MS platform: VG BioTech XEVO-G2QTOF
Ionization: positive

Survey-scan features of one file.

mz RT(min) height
131.032 0.87 3.1e2
132.054 0.87 3.1e2
408.982 0.87 3.0e2
120.065 0.87 4.9e2
286.141 0.87 4.8e2
88.039 0.87 3.6e2
399.148 0.87 3.7e2
342.110 0.87 2.9e2
298.996 0.88 3.6e2
423.942 0.88 7.2e2
109.028 0.88 7.1e2
212.852 0.88 4.8e2
173.126 0.88 3.4e2
150.064 0.88 3.5e2
184.075 0.88 5.8e2
399.145 0.88 4.2e2
134.081 0.88 3.4e2
366.880 0.88 3.0e2
176.104 0.88 5.1e2
127.038 0.89 5.9e2
247.059 0.89 6.3e2
290.969 0.89 4.5e2
98.984 0.89 5.8e2
145.047 0.89 3.3e2
357.248 0.90 4.1e2
455.116 0.90 4.1e2
109.030 0.90 3.5e2
118.085 0.90 7.7e2
274.940 0.90 3.8e2
143.081 0.90 6.5e2
128.951 0.91 4.6e2
203.956 0.91 3.1e2
305.968 0.91 5.1e2
130.966 0.91 6.6e2
290.966 0.91 4.1e2
114.971 0.92 4.6e2
158.960 0.92 5.1e2
455.114 0.92 4.3e2
353.084 0.92 7.9e2
95.048 0.93 4.5e2
323.077 0.93 4.0e2
494.011 0.93 3.6e2
495.011 0.93 3.3e2
517.003 0.93 3.3e2
723.198 0.94 7.2e2
384.081 0.94 6.2e2
246.060 0.94 6.1e2
476.171 0.94 5.1e2
486.026 0.94 4.0e2
306.004 0.94 7.4e2
147.065 0.94 6.4e2
115.039 0.94 5.8e2
335.076 0.94 3.3e2
723.175 0.94 3.0e2
370.088 0.94 5.8e2
279.043 0.94 4.3e2
228.053 0.94 3.8e2
491.173 0.94 3.8e2
178.041 0.94 3.2e2
276.995 0.94 4.1e2
354.608 0.94 4.0e2
836.132 0.94 3.6e2
233.983 0.94 2.9e2
577.109 0.94 3.5e2
378.026 0.94 3.3e2
365.103 0.94 3.3e2
838.132 0.94 2.9e2
343.124 0.95 7.4e2
696.222 0.95 4.5e2
174.038 0.95 3.5e2
337.084 0.95 3.3e2
441.104 0.95 3.1e2
294.001 0.95 5.9e2
204.086 0.95 4.4e2
572.064 0.95 3.0e2
712.199 0.95 6.8e2
476.154 0.95 6.4e2
335.068 0.95 5.8e2
271.080 0.95 5.3e2
157.010 0.95 5.3e2
541.641 0.95 5.0e2
837.118 0.95 4.9e2
955.215 0.95 4.4e2
113.023 0.95 4.2e2
187.110 0.95 3.9e2
348.079 0.95 3.1e2
147.076 0.95 7.3e2
279.053 0.95 5.1e2
289.092 0.95 7.9e2
157.021 0.95 5.8e2
696.729 0.95 3.4e2
124.039 0.95 7.6e2
335.073 0.95 6.7e2
99.044 0.95 6.0e2
526.166 0.95 4.4e2
225.013 0.95 3.0e2
414.044 0.96 7.7e2
198.148 0.96 7.6e2
348.070 0.96 7.2e2
837.129 0.96 6.5e2
712.706 0.96 5.0e2
102.092 0.96 3.9e2
178.044 0.96 3.5e2
531.066 0.96 3.8e2
276.997 0.96 3.6e2
175.019 0.96 3.4e2
131.037 0.96 3.1e2
410.009 0.96 5.9e2
370.081 0.96 5.8e2
650.210 0.96 4.4e2
463.067 0.96 3.2e2
158.117 0.96 3.0e2
384.083 0.96 5.5e2
128.071 0.96 4.6e2
273.083 0.96 4.1e2
542.144 0.96 3.4e2
143.032 0.96 3.3e2
261.038 0.96 7.9e2
294.006 0.96 4.6e2
723.208 0.96 4.3e2
361.137 0.96 3.3e2
219.099 0.96 3.1e2
384.092 0.96 3.1e2
115.038 0.97 6.9e2
577.101 0.97 3.9e2
836.123 0.97 3.1e2
740.159 0.97 2.9e2
147.076 0.97 6.8e2
397.041 0.97 6.1e2
157.016 0.97 5.8e2
491.187 0.97 3.5e2
101.022 0.97 3.4e2
138.056 0.97 3.0e2
776.102 0.97 3.0e2
307.079 0.97 7.8e2
150.076 0.97 5.4e2
324.012 0.97 3.9e2
139.040 0.97 3.6e2
525.661 0.97 3.2e2
460.200 0.97 7.7e2
219.965 0.97 3.6e2
486.034 0.97 3.6e2
311.091 0.97 3.3e2
384.077 0.98 6.3e2
368.003 0.98 3.9e2
337.085 0.98 3.7e2
256.133 0.98 3.7e2
101.024 0.98 3.5e2
355.110 0.98 3.4e2
256.079 0.98 3.8e2
499.114 0.98 6.1e2
157.023 0.98 6.7e2
495.015 0.98 5.0e2
204.084 0.98 3.2e2
837.114 0.98 3.1e2
205.952 0.99 6.1e2
72.080 0.99 5.9e2
321.962 0.99 4.9e2
277.937 0.99 5.3e2
322.972 0.99 4.6e2
531.066 0.99 4.5e2
216.965 0.99 3.1e2
346.047 0.99 7.7e2
69.032 0.99 3.9e2
354.615 0.99 3.5e2
256.128 0.99 3.0e2
277.031 0.99 7.6e2
460.202 0.99 6.4e2
397.042 0.99 4.4e2
175.023 0.99 3.7e2
348.074 0.99 3.3e2
189.039 1.00 4.0e2
193.067 1.00 3.5e2
363.975 1.00 3.0e2
129.016 1.00 4.9e2
190.102 1.00 3.0e2
230.990 1.00 5.3e2
202.951 1.00 3.0e2
174.073 1.01 3.2e2
306.003 1.01 3.1e2
216.961 1.01 3.3e2
499.114 1.01 3.2e2
531.075 1.01 3.0e2
335.075 1.01 3.0e2
291.019 1.02 5.9e2
463.060 1.02 3.3e2
134.041 1.03 3.1e2
322.976 1.03 3.0e2
277.934 1.03 6.8e2
321.967 1.03 3.2e2
291.022 1.04 4.3e2
397.035 1.04 3.0e2
310.084 1.05 3.3e2
382.076 1.05 4.9e2
291.017 1.05 5.5e2
495.019 1.05 3.1e2
190.108 1.08 4.2e2
131.034 1.08 3.0e2
277.935 1.08 7.4e2
310.094 1.08 3.7e2
322.967 1.09 7.3e2
231.966 1.09 3.3e2
113.962 1.09 3.0e2
141.958 1.09 4.3e2
202.946 1.10 4.3e2
321.963 1.10 7.5e2
251.070 1.10 3.1e2
322.969 1.10 7.3e2
202.951 1.10 5.1e2
229.973 1.10 3.1e2
231.969 1.10 3.7e2
277.026 1.10 3.4e2
277.031 1.11 4.0e2
89.023 1.11 3.8e2
150.077 1.11 3.4e2
380.973 1.11 4.0e2
437.972 1.11 3.7e2
177.954 1.11 3.4e2
309.094 1.12 7.8e2
322.955 1.12 3.1e2
379.967 1.12 7.0e2
393.992 1.12 3.6e2
162.020 1.12 3.0e2
233.062 1.12 3.4e2
130.024 1.12 2.9e2
101.022 1.12 3.8e2
134.045 1.12 3.7e2
177.957 1.12 3.5e2
380.975 1.13 4.6e2
175.025 1.13 7.0e2
150.057 1.13 3.5e2
310.089 1.14 3.5e2
141.958 1.14 4.9e2
263.021 1.15 3.6e2
158.961 1.15 3.1e2
202.953 1.15 4.9e2
409.018 1.15 5.4e2
179.049 1.15 7.0e2
379.962 1.15 3.8e2
172.097 1.16 6.7e2
381.078 1.16 4.6e2
202.950 1.16 4.4e2
407.027 1.16 6.8e2
421.980 1.16 3.2e2
174.073 1.16 3.3e2
232.990 1.17 3.2e2
193.031 1.17 3.5e2
391.996 1.17 3.3e2
131.033 1.17 3.3e2
381.083 1.17 3.4e2
439.975 1.18 4.5e2
232.988 1.18 3.5e2
215.017 1.18 3.0e2
409.028 1.18 5.8e2
391.987 1.18 4.2e2
231.992 1.18 4.1e2
187.985 1.19 3.9e2
335.977 1.19 4.6e2
439.986 1.19 3.6e2
158.014 1.19 3.4e2
174.077 1.19 5.3e2
440.982 1.19 3.5e2
172.008 1.19 3.2e2
193.038 1.19 3.8e2
72.081 1.20 6.0e2
174.074 1.20 6.6e2
131.029 1.20 3.0e2
193.034 1.20 5.6e2
381.076 1.21 4.1e2
69.000 1.21 3.2e2
112.010 1.21 3.2e2
391.977 1.21 3.0e2
439.979 1.21 4.6e2
128.070 1.21 3.3e2
232.989 1.21 3.3e2
395.986 1.21 3.2e2
309.091 1.21 3.7e2
408.032 1.22 3.0e2
202.951 1.22 3.0e2
158.016 1.22 3.9e2
124.039 1.22 4.3e2
291.954 1.22 3.6e2
391.988 1.23 5.0e2
141.957 1.23 4.2e2
335.972 1.23 3.4e2
215.015 1.23 6.0e2
68.996 1.23 4.9e2
256.077 1.23 4.0e2
215.020 1.24 4.2e2
174.071 1.24 3.4e2
158.013 1.24 4.0e2
408.038 1.24 2.9e2
215.011 1.24 3.0e2
394.977 1.25 5.5e2
256.081 1.25 3.0e2
130.122 1.25 7.7e2
394.994 1.25 6.8e2
172.097 1.25 3.7e2
172.010 1.25 3.2e2
439.973 1.25 4.4e2
202.951 1.26 3.9e2
186.109 1.26 3.8e2
408.033 1.26 3.0e2
410.020 1.26 2.9e2
335.935 1.26 6.3e2
335.976 1.26 3.3e2
381.088 1.27 2.9e2
186.112 1.27 6.9e2
141.958 1.27 4.0e2
202.952 1.28 3.6e2
291.953 1.28 3.5e2
148.060 1.28 5.7e2
193.034 1.28 3.9e2
440.980 1.28 3.7e2
130.053 1.29 4.4e2
215.017 1.29 3.9e2
439.991 1.29 3.0e2
277.030 1.29 3.4e2
128.107 1.29 5.8e2
394.983 1.29 5.5e2
391.992 1.29 3.3e2
220.118 1.30 3.4e2
128.103 1.30 3.1e2
409.006 1.30 3.0e2
409.023 1.30 8.0e2
142.123 1.30 4.5e2
140.005 1.30 6.2e2
233.056 1.30 4.1e2
348.072 1.31 4.3e2
130.965 1.31 3.1e2
133.032 1.31 5.3e2
141.955 1.31 3.0e2
394.994 1.32 4.4e2
133.029 1.32 5.2e2
158.013 1.32 3.6e2
201.955 1.32 5.6e2
172.098 1.32 3.5e2
391.990 1.33 3.0e2
133.031 1.33 6.7e2
407.023 1.33 4.8e2
440.980 1.34 3.8e2
212.008 1.34 2.9e2
310.079 1.34 6.2e2
158.962 1.34 3.2e2
202.951 1.35 3.9e2
133.036 1.35 2.9e2
130.966 1.35 3.4e2
245.943 1.35 3.0e2
394.985 1.36 7.5e2
311.090 1.36 3.0e2
335.074 1.36 3.0e2
215.017 1.37 3.2e2
407.025 1.38 5.9e2
201.956 1.38 4.9e2
251.070 1.38 4.8e2
141.958 1.38 3.5e2
394.983 1.39 6.4e2
180.052 1.39 4.2e2
172.009 1.39 3.3e2
251.065 1.40 4.2e2
291.949 1.40 3.2e2
407.026 1.40 6.4e2
439.983 1.40 3.6e2
181.044 1.40 3.0e2
180.048 1.41 4.7e2
409.028 1.41 7.0e2
148.062 1.41 3.4e2
407.041 1.41 4.2e2
251.071 1.42 4.0e2
158.015 1.42 3.2e2
172.095 1.42 7.3e2
408.028 1.42 3.2e2
440.976 1.42 4.4e2
439.977 1.42 3.1e2
201.956 1.44 6.6e2
440.984 1.44 5.5e2
201.955 1.44 5.4e2
391.983 1.44 4.3e2
291.949 1.44 3.5e2
137.058 1.45 3.5e2
172.011 1.45 3.2e2
215.011 1.46 4.4e2
435.976 1.46 3.2e2
198.152 1.46 3.4e2
439.975 1.46 3.4e2
212.007 1.47 4.4e2
395.983 1.47 3.0e2
131.023 1.47 2.9e2
232.990 1.47 3.8e2
154.086 1.48 3.0e2
682.912 1.48 2.9e2
335.944 1.48 4.5e2
112.012 1.48 4.2e2
347.972 1.48 3.8e2
68.997 1.49 6.1e2
435.979 1.49 3.8e2
148.060 1.49 6.5e2
148.032 1.49 3.8e2
158.015 1.49 5.8e2
391.979 1.50 4.1e2
